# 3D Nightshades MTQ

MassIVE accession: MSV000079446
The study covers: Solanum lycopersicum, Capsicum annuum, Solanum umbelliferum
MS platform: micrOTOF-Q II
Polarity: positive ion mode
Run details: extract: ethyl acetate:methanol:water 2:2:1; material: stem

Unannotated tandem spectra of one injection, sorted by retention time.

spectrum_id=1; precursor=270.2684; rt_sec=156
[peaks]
91.0486 <805>
93.0650 <1000>
95.0797 <484>
115.0552 <289>
116.0601 <227>
122.0918 <328>
124.1103 <969>
125.1182 <320>
129.0638 <422>
130.0681 <211>
131.0746 <203>
140.1046 <742>
144.0757 <313>
147.0229 <281>
159.0949 <234>
171.0236 <234>
171.1200 <328>
185.0440 <445>
196.1332 <570>
208.1037 <305>
210.1476 <664>
250.1424 <469>
252.1859 <414>
$$$$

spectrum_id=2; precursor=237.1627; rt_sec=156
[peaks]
91.0499 <81>
93.0661 <444>
94.0691 <69>
107.0850 <43>
108.0738 <57>
119.0822 <62>
124.1086 <1000>
125.1135 <89>
135.1155 <72>
140.1048 <270>
160.0509 <52>
180.0826 <74>
$$$$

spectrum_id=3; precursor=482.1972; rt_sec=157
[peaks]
91.0510 <360>
93.0664 <707>
94.0657 <71>
95.0837 <52>
109.0952 <51>
110.0941 <1000>
119.0834 <109>
124.1099 <270>
137.0600 <198>
138.0657 <50>
149.1346 <86>
175.0461 <75>
177.0519 <96>
201.0536 <166>
214.0684 <72>
245.0626 <67>
262.0626 <83>
277.0894 <226>
281.1069 <50>
289.0588 <60>
290.0591 <90>
293.0793 <74>
305.0835 <373>
306.0810 <150>
307.0961 <66>
309.1149 <70>
310.0903 <48>
317.0616 <131>
318.0677 <62>
322.2411 <67>
325.1093 <214>
337.1097 <542>
338.1092 <146>
355.1288 <49>
393.2104 <60>
447.3293 <49>
$$$$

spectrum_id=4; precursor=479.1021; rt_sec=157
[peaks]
91.0517 <629>
93.0652 <790>
109.1011 <149>
110.0950 <771>
124.1120 <188>
131.0851 <101>
137.0629 <197>
145.0294 <197>
167.1446 <121>
177.0551 <1000>
178.0542 <144>
201.0497 <224>
243.0845 <112>
249.0848 <103>
257.1275 <108>
289.1080 <160>
290.0529 <188>
293.0806 <142>
300.1241 <103>
305.0813 <510>
308.1046 <110>
314.1407 <712>
315.1430 <222>
317.0677 <247>
318.0702 <105>
319.1000 <126>
325.1091 <426>
337.1069 <703>
339.1116 <103>
342.0777 <112>
386.1996 <101>
422.1727 <105>
437.2016 <130>
475.2795 <105>
476.3300 <183>
477.2186 <126>
$$$$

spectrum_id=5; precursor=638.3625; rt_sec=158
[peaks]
93.0671 <41>
96.0788 <128>
124.1125 <1000>
125.1160 <106>
142.1228 <437>
143.1252 <52>
238.1458 <144>
239.1524 <78>
440.3183 <63>
458.3278 <326>
459.3293 <101>
460.3415 <263>
461.3466 <76>
468.2589 <50>
476.3376 <139>
477.3432 <57>
636.3268 <54>
$$$$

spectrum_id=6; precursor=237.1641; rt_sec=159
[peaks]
91.0518 <393>
92.0554 <54>
93.0677 <478>
105.0706 <96>
107.0808 <42>
121.0972 <56>
124.1122 <1000>
125.1147 <140>
138.0963 <56>
140.1064 <202>
158.0934 <42>
197.1429 <59>
$$$$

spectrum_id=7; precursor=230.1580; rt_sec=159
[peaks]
91.0499 <277>
92.0515 <107>
93.0676 <396>
105.0676 <77>
106.0745 <52>
109.0957 <40>
110.0970 <153>
117.0711 <57>
119.0819 <64>
124.1117 <1000>
125.1157 <113>
131.0830 <76>
133.1004 <52>
140.1074 <96>
142.1218 <376>
146.1055 <59>
159.1136 <45>
210.9279 <41>
$$$$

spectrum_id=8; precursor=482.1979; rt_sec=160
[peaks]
91.0512 <436>
93.0674 <902>
94.0697 <93>
109.0592 <87>
110.0942 <1000>
111.0992 <83>
120.0788 <76>
124.1101 <349>
137.0600 <228>
161.0587 <103>
177.0528 <83>
201.0539 <184>
213.0535 <257>
253.1974 <70>
277.0896 <218>
287.0737 <73>
289.0559 <247>
290.0529 <97>
293.0800 <199>
295.1026 <67>
305.0848 <557>
306.0869 <74>
307.0937 <77>
309.1097 <137>
318.0663 <68>
319.2188 <114>
322.0782 <101>
322.2356 <76>
324.2046 <104>
325.1076 <271>
326.1138 <73>
337.1089 <566>
338.1057 <131>
437.2419 <71>
479.2378 <80>
480.2317 <91>
$$$$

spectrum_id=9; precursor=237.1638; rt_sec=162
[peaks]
91.0520 <239>
93.0657 <310>
95.0806 <74>
96.0792 <93>
122.0929 <41>
124.1108 <1000>
125.1156 <106>
140.1081 <64>
$$$$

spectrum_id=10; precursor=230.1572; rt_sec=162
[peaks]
91.0503 <382>
92.0580 <46>
93.0664 <439>
94.0665 <63>
95.0814 <65>
96.0759 <48>
105.0680 <61>
107.0848 <90>
110.0940 <62>
121.1016 <83>
122.0922 <49>
124.1106 <1000>
125.1168 <91>
140.1042 <53>
142.1195 <161>
$$$$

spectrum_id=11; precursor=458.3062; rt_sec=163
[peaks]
93.0683 <63>
96.0798 <63>
110.0945 <41>
124.1121 <797>
125.1185 <129>
133.0984 <43>
142.1214 <1000>
143.1244 <88>
163.0780 <42>
230.1615 <72>
238.1451 <227>
239.1573 <142>
266.1777 <400>
267.1789 <116>
268.1853 <65>
269.1338 <41>
288.1329 <46>
291.1313 <43>
293.1788 <243>
294.1793 <113>
350.2332 <49>
374.2641 <53>
455.2260 <96>
456.2989 <52>
$$$$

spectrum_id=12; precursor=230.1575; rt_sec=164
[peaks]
91.0523 <305>
92.0507 <55>
93.0664 <542>
96.0788 <69>
107.0812 <63>
110.0943 <293>
119.0851 <41>
121.0951 <60>
124.1108 <1000>
125.1188 <236>
133.1075 <66>
140.1099 <73>
142.1207 <63>
184.1328 <51>
$$$$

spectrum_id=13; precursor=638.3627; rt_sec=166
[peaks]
91.0543 <66>
93.0712 <84>
96.0788 <112>
97.0794 <50>
110.0979 <127>
124.1110 <1000>
125.1129 <93>
137.0567 <43>
142.1234 <356>
145.0284 <45>
171.0630 <59>
207.0631 <57>
223.0751 <41>
237.1674 <50>
238.1471 <186>
239.1518 <56>
240.1623 <73>
306.1593 <57>
324.2343 <43>
388.2899 <105>
389.2825 <51>
390.2713 <42>
414.2725 <44>
440.2935 <62>
441.3337 <41>
458.3239 <384>
459.3289 <74>
460.3395 <362>
461.3405 <122>
462.3634 <72>
468.2603 <52>
476.3387 <137>
623.4003 <57>
636.3466 <155>
$$$$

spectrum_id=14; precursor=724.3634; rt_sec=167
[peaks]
96.0783 <146>
124.1122 <850>
125.1155 <83>
142.1215 <266>
238.1453 <101>
239.1518 <57>
440.3160 <56>
458.3271 <1000>
459.3283 <353>
460.3395 <228>
461.3431 <72>
476.3379 <147>
477.3418 <44>
$$$$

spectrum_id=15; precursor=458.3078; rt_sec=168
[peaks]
93.0669 <60>
96.0776 <66>
110.0941 <40>
124.1105 <840>
125.1163 <107>
142.1218 <1000>
143.1246 <127>
238.1457 <263>
239.1521 <182>
266.1771 <161>
268.1891 <97>
$$$$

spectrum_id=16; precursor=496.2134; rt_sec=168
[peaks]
91.0514 <87>
93.0647 <121>
95.0840 <76>
110.0962 <172>
119.0841 <72>
124.1091 <1000>
125.1142 <162>
126.0827 <50>
204.0766 <64>
223.1515 <57>
231.0455 <42>
253.1948 <60>
318.1682 <44>
327.1395 <44>
338.2593 <54>
349.0693 <50>
416.2334 <59>
449.2139 <78>
458.3159 <61>
468.2472 <41>
476.3360 <400>
493.2942 <106>
494.3448 <433>
$$$$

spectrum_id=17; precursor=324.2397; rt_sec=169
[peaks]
91.0501 <65>
93.0675 <258>
107.0794 <50>
109.0277 <59>
124.1109 <1000>
125.1137 <127>
140.1060 <45>
263.0729 <40>
322.2379 <498>
$$$$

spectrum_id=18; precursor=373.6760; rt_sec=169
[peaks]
93.0658 <166>
96.0793 <101>
97.0227 <72>
97.0827 <77>
98.0806 <53>
105.0681 <58>
107.0794 <70>
124.1107 <1000>
125.1170 <230>
127.0365 <49>
131.0524 <61>
142.1212 <846>
143.1263 <75>
177.0525 <62>
179.0572 <46>
223.1543 <72>
234.9631 <54>
236.1666 <46>
238.1452 <380>
239.1515 <207>
243.0424 <143>
245.0681 <65>
266.0917 <46>
287.0389 <308>
288.0302 <76>
289.0549 <428>
290.0640 <120>
301.0696 <55>
309.1145 <49>
348.2392 <41>
351.7086 <42>
$$$$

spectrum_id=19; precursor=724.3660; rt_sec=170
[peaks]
96.0781 <113>
124.1121 <784>
125.1155 <70>
142.1214 <235>
238.1461 <85>
239.1516 <50>
440.3166 <57>
458.3268 <1000>
459.3285 <345>
460.3393 <214>
461.3438 <69>
476.3362 <146>
477.3383 <55>
$$$$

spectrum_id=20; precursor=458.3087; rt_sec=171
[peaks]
91.0531 <64>
93.0648 <86>
96.0776 <71>
119.0814 <56>
124.1104 <942>
125.1149 <159>
142.1205 <1000>
145.0972 <46>
238.1459 <197>
239.1508 <241>
240.1553 <77>
266.1768 <967>
267.1758 <255>
268.1901 <482>
456.3078 <84>
$$$$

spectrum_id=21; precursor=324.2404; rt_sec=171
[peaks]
93.0669 <62>
124.1110 <321>
140.1033 <47>
322.2398 <1000>
$$$$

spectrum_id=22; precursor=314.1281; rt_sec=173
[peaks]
91.0476 <119>
93.0651 <138>
103.0530 <121>
107.0794 <53>
117.0319 <310>
121.0651 <796>
122.0654 <163>
124.1076 <124>
134.0345 <96>
145.0280 <1000>
146.0345 <153>
149.0607 <152>
150.0640 <59>
151.0470 <67>
161.0564 <56>
177.0536 <500>
178.0829 <46>
194.0839 <60>
197.1332 <62>
212.1510 <53>
219.0535 <51>
270.2797 <84>
275.1058 <58>
$$$$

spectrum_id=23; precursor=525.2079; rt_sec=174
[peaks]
245.0639 <88>
259.1684 <49>
287.0386 <47>
289.0539 <1000>
290.0580 <126>
481.2409 <55>
523.2862 <59>
$$$$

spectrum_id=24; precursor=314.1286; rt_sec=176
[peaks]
91.0519 <80>
93.0655 <79>
103.0507 <157>
117.0333 <297>
121.0638 <667>
122.0657 <42>
145.0275 <1000>
146.0322 <53>
149.0593 <186>
177.0550 <350>
$$$$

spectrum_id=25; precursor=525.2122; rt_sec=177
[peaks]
110.0942 <73>
203.0572 <56>
245.0648 <106>
287.0374 <51>
289.0523 <1000>
290.0561 <137>
317.0872 <101>
345.2426 <106>
481.2417 <70>
483.2596 <51>
523.2891 <98>
$$$$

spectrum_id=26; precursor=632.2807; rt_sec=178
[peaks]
93.0680 <65>
96.0785 <163>
124.1115 <1000>
125.1146 <90>
147.0429 <93>
468.2578 <378>
469.2598 <138>
$$$$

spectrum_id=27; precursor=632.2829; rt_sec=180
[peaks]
96.0807 <155>
107.0885 <162>
110.0940 <271>
120.0785 <100>
124.1105 <1000>
125.1191 <194>
137.0624 <83>
141.0863 <85>
167.0734 <105>
177.0525 <111>
181.0507 <105>
195.0624 <90>
196.1413 <105>
255.9330 <81>
256.1045 <109>
257.1071 <83>
266.0878 <92>
289.0535 <98>
301.0720 <450>
314.1162 <81>
331.0957 <81>
366.2082 <83>
377.1260 <98>
382.3094 <96>
422.3563 <98>
434.3640 <142>
452.3793 <308>
466.1198 <96>
468.2610 <212>
472.3479 <90>
494.2705 <317>
526.2458 <94>
587.3350 <157>
589.3524 <114>
629.2989 <155>
630.3037 <162>
$$$$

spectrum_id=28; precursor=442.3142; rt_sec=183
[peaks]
93.0670 <111>
110.0957 <130>
124.1115 <557>
125.1152 <84>
138.0927 <91>
142.1220 <1000>
143.1279 <47>
238.1452 <355>
239.1510 <201>
240.1544 <41>
308.1878 <80>
$$$$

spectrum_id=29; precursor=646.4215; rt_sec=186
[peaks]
96.0508 <103>
124.0744 <1000>
125.0782 <111>
436.2512 <66>
448.2466 <268>
449.2523 <56>
466.2531 <625>
467.2564 <165>
484.2576 <216>
485.2624 <99>
610.2488 <67>
628.2615 <452>
629.2649 <209>
$$$$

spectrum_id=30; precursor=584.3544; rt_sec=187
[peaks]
104.0756 <69>
113.0254 <1000>
114.0310 <42>
141.0138 <78>
142.0184 <69>
209.0603 <59>
277.0994 <226>
278.1016 <50>
345.1440 <647>
346.1465 <128>
347.1568 <125>
406.2151 <145>
407.2208 <49>
$$$$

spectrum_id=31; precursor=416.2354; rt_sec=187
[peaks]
91.0281 <86>
96.0493 <137>
124.0750 <1000>
125.0841 <69>
126.9857 <86>
140.0643 <211>
142.0797 <498>
143.0789 <106>
175.0140 <81>
186.0760 <97>
208.9457 <95>
228.0583 <81>
238.0756 <169>
239.0834 <137>
262.0958 <88>
268.7104 <86>
270.0562 <90>
310.7135 <86>
318.0441 <72>
326.1288 <100>
327.1314 <167>
328.0755 <58>
335.0210 <65>
359.0146 <111>
363.1186 <62>
372.0634 <155>
374.1513 <95>
387.0293 <62>
388.0508 <870>
389.0509 <229>
390.0512 <201>
394.0727 <90>
397.0338 <125>
414.0902 <95>
$$$$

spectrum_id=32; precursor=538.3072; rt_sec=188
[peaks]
95.0585 <117>
96.0493 <338>
103.0246 <109>
110.0658 <107>
121.0236 <115>
124.0759 <782>
137.0179 <161>
202.9970 <122>
203.1268 <134>
207.0050 <384>
215.0092 <122>
242.9748 <203>
244.9907 <262>
286.9680 <132>
288.9668 <734>
289.9699 <229>
291.1060 <233>
310.0209 <107>
324.1226 <149>
342.0312 <214>
344.0550 <120>
360.1873 <145>
362.2011 <178>
376.1420 <132>
378.1852 <168>
435.1186 <109>
453.1089 <312>
454.1135 <124>
477.1065 <673>
478.1105 <132>
495.1085 <1000>
496.1220 <145>
521.0867 <734>
522.0919 <388>
535.1028 <136>
536.1599 <233>
$$$$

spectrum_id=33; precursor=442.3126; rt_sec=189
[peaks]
93.0398 <127>
96.0513 <40>
124.0747 <880>
125.0811 <132>
142.0806 <1000>
143.0837 <63>
238.0775 <343>
239.0812 <185>
240.0864 <53>
$$$$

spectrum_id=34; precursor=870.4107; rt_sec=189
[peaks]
96.0500 <48>
124.0758 <297>
142.0807 <111>
238.0750 <85>
442.2046 <1000>
443.2058 <246>
444.2158 <154>
460.2069 <206>
461.2104 <54>
$$$$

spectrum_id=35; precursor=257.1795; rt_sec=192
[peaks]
91.0237 <46>
93.0384 <162>
95.0539 <60>
124.0724 <1000>
140.0588 <118>
$$$$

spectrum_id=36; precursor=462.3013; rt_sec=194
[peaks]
93.0359 <117>
95.0530 <56>
96.0488 <157>
96.9944 <95>
107.0575 <60>
110.0623 <302>
119.0467 <153>
124.0743 <513>
125.0775 <165>
137.0494 <52>
142.0764 <763>
142.9743 <87>
143.0887 <109>
146.0347 <54>
161.0440 <52>
167.0421 <119>
183.1996 <81>
192.1142 <78>
237.0955 <50>
238.0797 <52>
239.0834 <123>
255.1307 <83>
276.9936 <62>
283.0001 <101>
300.9811 <52>
309.0738 <52>
325.9914 <56>
368.0102 <81>
442.2002 <274>
460.2039 <1000>
$$$$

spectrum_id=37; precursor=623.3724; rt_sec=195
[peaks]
96.0496 <103>
124.0759 <1000>
125.0786 <94>
140.0636 <61>
142.0810 <570>
143.0828 <59>
238.0751 <256>
239.0810 <114>
442.2009 <568>
443.2039 <157>
444.2172 <874>
445.2193 <202>
460.2044 <337>
461.2082 <90>
621.8436 <156>
$$$$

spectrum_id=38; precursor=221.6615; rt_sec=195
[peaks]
91.0221 <301>
93.0370 <218>
95.0518 <123>
105.0360 <255>
107.0496 <267>
109.0642 <51>
117.0324 <146>
119.0466 <97>
121.0615 <55>
124.0738 <1000>
125.0787 <123>
142.0789 <250>
147.0711 <91>
206.9822 <57>
207.9506 <75>
$$$$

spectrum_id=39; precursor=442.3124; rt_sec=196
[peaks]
91.0225 <154>
93.0375 <312>
96.0487 <132>
110.0598 <112>
124.0740 <1000>
137.0201 <80>
140.0626 <124>
142.0783 <515>
147.0773 <63>
187.0152 <90>
223.0973 <285>
224.0923 <83>
225.0970 <68>
238.0749 <273>
239.0814 <129>
267.1022 <105>
267.8319 <102>
330.0069 <71>
340.0056 <78>
384.0277 <105>
440.1804 <93>
$$$$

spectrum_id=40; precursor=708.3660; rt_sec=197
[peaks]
96.0488 <138>
124.0744 <727>
125.0779 <71>
136.0332 <41>
140.0658 <41>
223.0919 <155>
271.1594 <54>
328.9787 <41>
364.9983 <243>
374.1536 <50>
424.2115 <67>
442.1978 <1000>
443.2048 <254>
444.2139 <380>
445.2169 <91>
460.2019 <261>
461.1976 <49>
664.2086 <85>
665.2153 <62>
$$$$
